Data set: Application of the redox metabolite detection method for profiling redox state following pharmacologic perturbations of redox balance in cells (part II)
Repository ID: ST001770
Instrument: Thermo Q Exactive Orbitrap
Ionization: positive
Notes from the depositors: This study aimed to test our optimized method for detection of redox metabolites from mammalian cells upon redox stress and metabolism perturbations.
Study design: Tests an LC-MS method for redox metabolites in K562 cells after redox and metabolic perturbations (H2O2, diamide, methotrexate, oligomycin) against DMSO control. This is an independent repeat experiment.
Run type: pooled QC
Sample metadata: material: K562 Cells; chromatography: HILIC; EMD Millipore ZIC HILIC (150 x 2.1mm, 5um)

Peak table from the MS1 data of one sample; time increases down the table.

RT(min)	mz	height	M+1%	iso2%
3.54	399.126	8.1e4	-	-
3.54	142.086	7.7e4	-	-
3.54	279.133	7.2e4	-	-
3.54	399.346	7.0e4	-	-
3.54	528.910	6.3e4	-	-
3.54	785.586	4.0e4	-	-
3.58	127.086	4.6e5	-	-
3.58	478.000	2.2e5	-	-
3.58	532.384	1.5e5	-	-
3.58	124.075	1.4e5	-	-
3.58	876.917	1.2e5	-	-
3.58	503.042	1.1e5	-	-
3.58	507.924	8.4e4	-	-
3.58	534.010	7.7e4	-	-
3.58	146.027	5.9e4	-	-
3.58	248.207	5.4e4	-	-
3.58	101.060	5.0e4	-	-
3.61	449.968	3.8e5	18	-
3.61	134.060	2.8e5	-	-
3.61	170.073	2.4e5	-	-
3.61	474.044	1.9e5	62	-
3.61	663.023	1.7e5	-	-
3.61	428.950	1.4e5	-	-
3.61	355.121	1.1e5	-	-
3.61	376.101	9.2e4	-	-
3.61	120.055	8.7e4	-	-
3.61	365.206	7.1e4	-	-
3.61	344.227	6.8e4	-	-
3.61	482.271	6.6e4	-	-
3.65	599.056	2.8e5	36	-
3.65	170.075	2.6e5	-	-
3.65	283.103	2.3e5	-	-
3.65	285.199	2.3e5	-	-
3.65	894.849	2.0e5	45	-
3.65	491.947	1.7e5	-	-
3.65	123.091	1.7e5	-	-
3.65	113.071	1.7e5	-	-
3.65	916.832	1.6e5	47	51
3.65	523.955	1.3e5	-	-
3.65	111.493	1.0e5	-	-
3.65	97.652	9.4e4	-	-
3.65	219.195	8.8e4	-	-
3.65	97.651	8.2e4	-	-
3.65	86.060	8.0e4	-	-
3.65	265.179	7.5e4	-	-
3.65	883.872	7.2e4	-	-
3.65	193.133	6.9e4	-	-
3.65	517.051	6.4e4	-	-
3.65	118.501	4.9e4	-	-
3.68	502.040	4.7e5	-	-
3.68	151.061	2.6e5	-	-
3.68	312.129	1.4e5	-	-
3.68	664.017	8.8e4	-	-
3.68	174.128	6.9e4	-	-
3.68	82.014	5.9e4	-	-
3.72	150.112	3.6e5	-	-
3.72	412.935	1.4e5	-	-
3.72	312.227	1.2e5	-	-
3.72	357.087	8.6e4	-	-
3.72	364.136	8.0e4	-	-
3.72	357.282	6.5e4	-	-
3.72	358.200	5.8e4	-	-
3.72	200.184	5.7e4	-	-
3.72	169.170	4.2e4	-	-
3.75	868.885	4.8e5	33	-
3.75	83.060	1.7e5	-	-
3.75	143.081	1.5e5	-	-
3.75	399.249	1.1e5	-	-
3.75	444.331	8.3e4	-	-
3.75	90.091	7.7e4	-	-
3.75	132.065	7.6e4	-	-
3.75	445.729	7.2e4	-	-
3.75	238.227	6.8e4	-	-
3.75	748.611	6.4e4	-	-
3.75	285.133	6.0e4	-	-
3.75	228.122	6.0e4	-	-
3.75	98.984	5.3e4	-	-
3.75	465.375	4.6e4	-	-
3.79	199.027	9.6e4	-	-
3.79	333.334	6.5e4	-	-
3.79	712.606	5.1e4	-	-
3.79	149.060	4.9e4	-	-
3.79	502.373	4.7e4	-	-
3.82	630.047	3.8e5	20	-
3.82	157.170	2.9e5	-	-
3.82	335.084	1.9e5	-	-
3.82	440.942	1.7e5	-	-
3.82	475.952	1.3e5	-	-
3.82	477.151	9.9e4	-	-
3.82	496.937	9.9e4	-	-
3.82	538.163	7.7e4	-	-
3.82	330.007	7.6e4	-	-
3.82	810.596	7.5e4	-	-
3.82	250.050	7.5e4	-	-
3.82	158.081	7.4e4	-	-
3.82	354.284	5.7e4	-	-
3.82	744.552	5.4e4	-	-
3.86	459.974	2.0e5	32	-
3.86	440.267	1.9e5	-	-
3.86	197.128	1.5e5	-	-
3.86	74.099	8.8e4	-	-
3.86	304.247	8.6e4	-	-
3.86	171.076	8.4e4	-	-
3.86	184.073	7.7e4	-	-
3.86	841.946	6.6e4	-	-
3.86	171.100	6.1e4	-	-
3.86	437.934	6.0e4	-	-
3.86	261.242	5.3e4	-	-
3.90	435.938	4.4e5	-	-
3.90	421.958	3.0e5	-	-
3.90	313.175	1.6e5	-	-
3.90	418.931	1.5e5	-	-
3.90	227.102	1.3e5	-	-
3.90	830.900	1.0e5	-	-
3.90	74.060	9.5e4	-	-
3.90	212.090	9.2e4	-	-
3.90	328.010	9.0e4	-	-
3.90	90.659	6.9e4	-	-
3.90	149.117	6.6e4	-	-
3.90	90.657	6.1e4	-	-
3.90	212.084	5.8e4	-	-
3.90	84.619	4.0e4	-	-
3.93	162.076	1.4e5	-	-
3.93	268.103	1.1e5	-	-
3.93	282.221	7.9e4	-	-
3.93	155.106	6.1e4	-	-
3.93	684.201	6.1e4	-	-
3.93	200.183	5.6e4	-	-
3.97	491.981	3.9e5	20	-
3.97	383.216	1.1e5	-	-
3.97	155.081	9.7e4	-	-
3.97	368.424	6.0e4	-	-
4.00	240.142	1.5e5	-	-
4.00	664.460	1.2e5	-	-
4.00	438.377	1.1e5	-	-
4.00	394.352	8.4e4	-	-
4.00	297.241	7.0e4	-	-
4.00	383.399	5.7e4	-	-
4.04	172.060	1.7e5	-	-
4.04	158.096	1.3e5	-	-
4.04	258.108	6.8e4	-	-
4.07	251.077	2.1e5	-	-
4.07	137.046	1.9e5	-	-
4.07	365.206	8.5e4	-	-
4.11	112.050	1.0e5	-	-
4.18	813.971	2.5e5	-	-
4.21	414.058	4.5e5	-	-
4.21	414.098	3.6e5	-	-
4.21	168.011	2.3e5	-	-
4.25	184.006	8.4e4	-	-
4.28	89.997	2.4e5	-	-
4.28	89.995	1.9e5	-	-
4.28	351.010	1.4e5	-	-
4.28	180.065	9.6e4	-	-
4.32	103.751	1.0e5	-	-
4.36	313.142	1.7e5	-	-
4.39	488.357	1.8e5	-	-
4.39	576.409	1.4e5	-	-
4.39	91.053	9.1e4	-	-
4.39	73.617	7.9e4	-	-
4.43	90.055	3.3e5	-	-
4.43	98.024	2.4e5	-	-
4.43	447.213	2.3e5	-	-
4.43	733.555	1.7e5	-	-
4.43	137.065	1.6e5	-	-
4.43	328.138	1.4e5	-	-
4.43	186.076	9.7e4	-	-
4.43	146.117	8.7e4	-	-
4.43	161.046	8.3e4	-	-
4.46	220.103	4.1e5	-	-
4.46	421.958	2.8e5	-	-
4.46	246.113	2.7e5	-	-
4.46	293.206	2.6e5	-	-
4.46	319.019	2.4e5	-	-
4.46	364.988	1.9e5	-	-
4.46	351.009	1.5e5	-	-
4.46	220.100	1.5e5	-	-
4.46	174.058	1.2e5	-	-
4.46	251.185	1.1e5	-	-
4.46	120.055	6.9e4	-	-
4.50	215.139	3.5e5	-	-
4.50	394.015	1.7e5	-	-
4.50	734.567	1.7e5	-	-
4.50	138.066	1.7e5	-	-
4.50	265.175	1.4e5	-	-
4.50	830.901	1.4e5	-	-
4.50	159.149	1.3e5	-	-
4.50	706.536	1.2e5	-	-
4.50	100.112	1.1e5	-	-
4.50	128.053	1.0e5	-	-
4.50	447.973	1.0e5	-	-
4.50	111.091	8.6e4	-	-
4.50	307.110	7.1e4	-	-
4.50	90.657	6.5e4	-	-
4.53	426.204	4.5e5	-	-
4.53	115.063	3.8e5	-	-
4.53	732.552	2.9e5	-	-
4.53	290.152	2.7e5	-	-
4.53	398.174	2.7e5	-	-
4.53	90.548	2.6e5	-	-
4.53	180.076	2.5e5	-	-
4.53	166.072	2.4e5	-	-
4.53	459.974	2.4e5	-	-
4.53	90.546	2.0e5	-	-
4.53	440.267	1.7e5	-	-
4.53	333.176	1.5e5	-	-
4.53	758.567	1.4e5	-	-
4.53	496.938	1.4e5	-	-
4.53	167.154	1.4e5	-	-
4.53	475.952	1.2e5	-	-
4.53	747.607	1.1e5	-	-
4.53	237.086	1.0e5	-	-
4.53	400.243	1.0e5	-	-
4.53	199.084	8.9e4	-	-
4.53	718.572	8.3e4	-	-
4.53	447.346	8.0e4	-	-
4.53	744.587	6.6e4	-	-
4.57	466.174	4.8e5	16	-
4.57	129.104	3.0e5	-	-
4.57	237.196	1.6e5	-	-
4.57	267.077	1.5e5	-	-
4.57	399.249	1.5e5	-	-
4.57	185.165	1.4e5	-	-
4.57	874.898	1.3e5	-	-
4.57	532.019	1.2e5	-	-
4.57	356.124	1.0e5	-	-
4.57	482.404	8.7e4	-	-
4.57	538.162	8.2e4	-	-
4.57	720.588	8.0e4	-	-
4.57	365.206	7.7e4	-	-
4.57	152.128	6.6e4	-	-
4.57	86.071	6.6e4	-	-
4.57	204.087	6.1e4	-	-
4.57	115.073	4.5e4	-	-
4.57	308.116	3.6e4	-	-
4.60	375.098	3.7e5	-	-
4.60	125.071	2.0e5	-	-
4.60	143.081	1.4e5	-	-
4.60	397.969	7.8e4	-	-
4.60	403.304	7.7e4	-	-
4.60	174.127	7.6e4	-	-
4.60	212.143	6.7e4	-	-
4.60	322.294	5.3e4	-	-
4.64	289.055	3.1e5	-	-
4.64	334.112	2.3e5	-	-
4.64	91.054	2.1e5	-	-
4.64	227.138	1.5e5	-	-
4.64	300.201	1.3e5	-	-
4.64	226.082	1.2e5	-	-
4.64	166.075	1.2e5	-	-
4.64	703.572	1.2e5	-	-
4.64	147.091	1.0e5	-	-
4.64	415.211	9.6e4	-	-
4.64	194.140	5.5e4	-	-
4.67	229.154	4.3e5	-	-
4.67	158.154	2.8e5	-	-
4.67	120.084	2.6e5	-	-
4.67	120.076	2.5e5	-	-
4.67	118.065	2.3e5	-	-
4.67	116.107	1.5e5	-	-
4.67	172.097	9.4e4	-	-
4.67	376.101	7.6e4	-	-
4.67	117.091	6.8e4	-	-
4.67	102.091	6.2e4	-	-
4.67	90.091	5.8e4	-	-
4.71	166.079	4.4e5	-	-
4.71	131.049	4.3e5	-	-
4.71	298.114	2.1e5	-	-
4.71	166.095	2.0e5	-	-
4.71	107.049	1.9e5	-	-
4.71	177.113	1.4e5	-	-
4.71	190.086	1.3e5	-	-
4.71	450.932	1.2e5	-	-
4.71	128.101	1.1e5	-	-
4.71	77.038	1.1e5	-	-
4.71	132.065	1.1e5	-	-
4.71	117.066	8.6e4	-	-
4.71	142.122	7.1e4	-	-
4.71	404.217	7.0e4	-	-
4.71	594.029	6.4e4	-	-
4.71	184.073	6.3e4	-	-
4.71	148.075	6.3e4	-	-
4.71	211.169	5.3e4	-	-
4.75	166.080	3.9e5	-	-
4.75	838.911	3.9e5	35	-
4.75	852.887	2.9e5	-	-
4.75	175.110	2.3e5	-	-
4.75	167.083	2.2e5	-	-
4.75	313.175	1.7e5	-	-
4.75	123.091	1.6e5	-	-
4.75	121.078	1.5e5	-	-
4.75	474.009	1.3e5	-	-
4.75	166.142	1.1e5	-	-
4.75	74.060	9.6e4	-	-
4.75	141.138	8.1e4	-	-
4.75	364.136	7.9e4	-	-
4.75	120.115	7.5e4	-	-
4.75	227.102	5.5e4	-	-
4.75	84.509	4.4e4	-	-
4.78	86.060	3.3e5	-	-
4.78	607.967	1.2e5	-	-
4.78	201.087	9.9e4	-	-
4.78	358.294	6.8e4	-	-
4.78	212.106	6.7e4	-	-
4.78	261.242	6.0e4	-	-
4.78	75.093	5.2e4	-	-
4.82	853.889	1.0e5	-	-
4.82	854.884	9.8e4	-	-
4.82	346.160	9.5e4	-	-
4.82	126.022	7.3e4	-	-
4.82	418.931	6.9e4	-	-
4.82	298.096	6.1e4	-	-
4.82	100.076	5.9e4	-	-
4.82	212.143	5.5e4	-	-
4.82	358.200	5.3e4	-	-
4.82	212.164	5.2e4	-	-
4.82	391.218	5.1e4	-	-
4.82	126.091	4.8e4	-	-
4.82	400.305	4.1e4	-	-
4.85	276.143	2.2e5	-	-
4.85	448.362	1.9e5	28	-
4.85	464.373	1.5e5	-	-
4.85	219.174	1.4e5	-	-
4.85	200.091	1.3e5	-	-
4.85	440.184	1.2e5	-	-
4.85	372.065	1.2e5	-	-
4.85	144.138	1.1e5	-	-
4.85	182.048	8.4e4	-	-
4.85	174.127	7.1e4	-	-
4.85	190.014	6.8e4	-	-
4.85	263.160	6.6e4	-	-
4.85	708.512	6.2e4	-	-
4.85	426.169	6.1e4	-	-
4.85	214.099	6.1e4	-	-
4.85	255.097	6.0e4	-	-
4.85	200.183	5.5e4	-	-
4.85	155.118	4.6e4	-	-
4.85	570.456	4.4e4	-	-
4.85	92.990	4.3e4	-	-
4.85	207.174	4.0e4	-	-
4.85	388.253	4.0e4	-	-
4.89	144.065	1.8e5	-	-
4.89	858.895	1.2e5	-	-
4.89	345.086	8.8e4	-	-
4.89	174.076	6.5e4	-	-
4.89	201.123	5.7e4	-	-
4.92	156.065	1.5e5	-	-
4.96	143.154	1.8e5	-	-
4.96	312.227	1.2e5	-	-
4.96	139.098	1.2e5	-	-
4.96	436.341	9.0e4	-	-
4.96	218.102	8.1e4	-	-
4.96	476.394	7.3e4	-	-
4.96	256.175	6.2e4	-	-
4.96	459.415	6.2e4	-	-
4.96	142.086	6.2e4	-	-
4.96	502.373	5.7e4	-	-
4.96	395.126	5.7e4	-	-
4.96	302.123	5.5e4	-	-
4.96	180.102	5.5e4	-	-
4.96	342.300	5.3e4	-	-
4.96	257.152	5.3e4	-	-
4.96	236.072	4.8e4	-	-
4.96	354.284	4.4e4	-	-
4.96	73.065	4.2e4	-	-
4.96	272.160	3.6e4	-	-
5.00	782.960	1.8e5	30	-
5.00	212.149	5.9e4	-	-
5.00	488.300	5.8e4	-	-
5.00	182.165	5.4e4	-	-
5.00	217.118	5.2e4	-	-
5.00	125.084	4.7e4	-	-
5.00	101.060	4.0e4	-	-
5.03	386.988	1.9e5	-	-
5.03	301.048	1.1e5	-	-
5.03	188.091	6.7e4	-	-
5.03	432.387	6.4e4	-	-
5.03	273.253	5.3e4	-	-
5.03	244.117	5.0e4	-	-
5.03	141.091	4.2e4	-	-
5.07	820.915	1.0e5	-	-
5.07	242.113	6.6e4	-	-
5.07	289.248	6.4e4	-	-
5.07	155.106	5.8e4	-	-
5.07	226.159	5.5e4	-	-
5.07	402.963	5.1e4	-	-
5.07	176.091	5.0e4	-	-
5.07	513.356	5.0e4	-	-
5.07	330.059	4.9e4	-	-
5.07	712.606	3.8e4	-	-
5.10	804.942	4.3e5	37	20
5.10	340.267	2.0e5	-	-
5.10	772.969	1.5e5	42	-
5.10	474.378	9.7e4	-	-
5.10	126.055	5.6e4	-	-
5.10	463.146	4.3e4	-	-
5.10	546.399	3.9e4	-	-
5.10	240.180	3.8e4	-	-
5.10	332.279	3.7e4	-	-
5.10	206.066	3.6e4	-	-
